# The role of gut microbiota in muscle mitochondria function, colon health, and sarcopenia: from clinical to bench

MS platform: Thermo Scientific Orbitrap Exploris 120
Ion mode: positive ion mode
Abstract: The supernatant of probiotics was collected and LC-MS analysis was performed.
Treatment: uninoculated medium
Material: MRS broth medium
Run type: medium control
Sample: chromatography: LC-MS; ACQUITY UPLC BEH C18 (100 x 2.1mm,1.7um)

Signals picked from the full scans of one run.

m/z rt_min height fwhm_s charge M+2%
409.2 3.85 2.0e6 8 - -
203.1 3.85 1.7e6 8 - -
414.2 3.85 1.6e6 5 1 -
456.2 3.85 1.5e6 4 - -
562.3 3.85 1.4e6 3 1 -
331.2 3.85 1.3e6 3 - -
198.1 3.85 1.2e6 3 - -
457.3 3.85 1.2e6 3 - -
238.1 3.85 1.1e6 3 - -
442.2 3.85 1.0e6 3 - -
400.3 3.85 9.9e5 3 - -
438.2 3.85 9.6e5 3 - -
489.2 3.85 8.6e5 4 - -
385.1 3.85 6.4e5 5 - -
863.4 3.85 6.1e5 3 - -
204.1 3.85 5.9e5 4 - -
821.4 3.86 4.0e6 7 1 12
529.3 3.86 3.7e6 3 1 -
551.2 3.86 2.2e6 3 1 -
268.1 3.86 2.2e6 7 1 -
154.1 3.86 2.0e6 3 - -
250.1 3.86 2.0e6 6 1 -
323.1 3.86 1.9e6 5 - -
391.2 3.86 1.8e6 5 1 -
816.9 3.86 1.6e6 3 1 -
405.2 3.86 1.5e6 3 1 -
817.4 3.86 1.2e6 3 - -
310.1 3.86 1.2e6 9 - -
277.1 3.86 1.2e6 6 - -
890.4 3.86 1.2e6 3 1 -
567.2 3.86 7.9e5 3 - -
687.3 3.86 6.8e5 5 - -
689.3 3.86 6.3e5 5 - -
256.1 3.86 5.8e5 4 - -
535.8 3.86 5.4e5 3 - -
242.1 3.87 7.9e6 4 - -
290.1 3.87 3.0e6 6 1 -
825.4 3.87 1.8e6 3 - -
825.9 3.87 1.5e6 3 - -
827.9 3.87 1.2e6 3 - -
